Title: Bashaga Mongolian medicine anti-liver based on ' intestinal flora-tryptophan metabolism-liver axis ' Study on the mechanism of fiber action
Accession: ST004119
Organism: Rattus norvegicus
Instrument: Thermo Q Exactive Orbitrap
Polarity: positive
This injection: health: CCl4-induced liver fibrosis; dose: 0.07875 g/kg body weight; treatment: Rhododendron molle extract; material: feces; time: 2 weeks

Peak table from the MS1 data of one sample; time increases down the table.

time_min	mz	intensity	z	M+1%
2.80	267.1340	2.2e6	1	12
2.80	294.1183	1.9e6	-	-
2.80	244.1293	1.2e6	-	-
2.80	172.1081	1.2e6	-	-
2.80	274.1398	1.1e6	-	-
2.80	202.1439	1.1e6	-	-
2.80	174.0763	1.1e6	-	-
2.80	291.1550	1.0e6	-	-
2.80	273.1445	1.0e6	-	-
2.80	257.1496	9.8e5	-	-
2.80	268.0930	9.8e5	-	-
2.80	211.1079	9.6e5	-	-
2.80	286.1399	9.4e5	-	-
2.80	115.9644	8.6e5	-	-
2.80	260.1969	8.6e5	-	-
2.80	268.1042	8.5e5	-	-
2.80	190.0712	8.5e5	-	-
2.80	126.0553	8.4e5	-	-
2.80	186.1126	8.0e5	-	-
2.80	342.1660	7.8e5	-	-
2.80	186.1238	7.7e5	-	-
2.80	300.1444	7.6e5	-	-
2.80	120.0659	7.3e5	-	-
2.80	282.1336	7.2e5	-	-
2.80	245.1608	7.1e5	-	-
2.80	160.1444	6.5e5	-	-
2.80	156.0769	6.0e5	-	-
2.80	288.1555	5.9e5	-	-
2.80	202.1187	5.8e5	-	-
2.80	287.1603	5.8e5	-	-
2.80	268.1543	5.7e5	-	-
2.80	254.1135	5.7e5	-	-
2.80	246.1238	5.4e5	-	-
2.80	315.1551	5.4e5	-	-
2.80	303.1552	4.9e5	-	-
2.80	222.0875	4.8e5	-	-
2.80	162.6052	4.7e5	-	-
2.80	302.1346	4.6e5	-	-
2.80	301.1502	4.5e5	-	-
2.80	276.1443	3.9e5	-	-
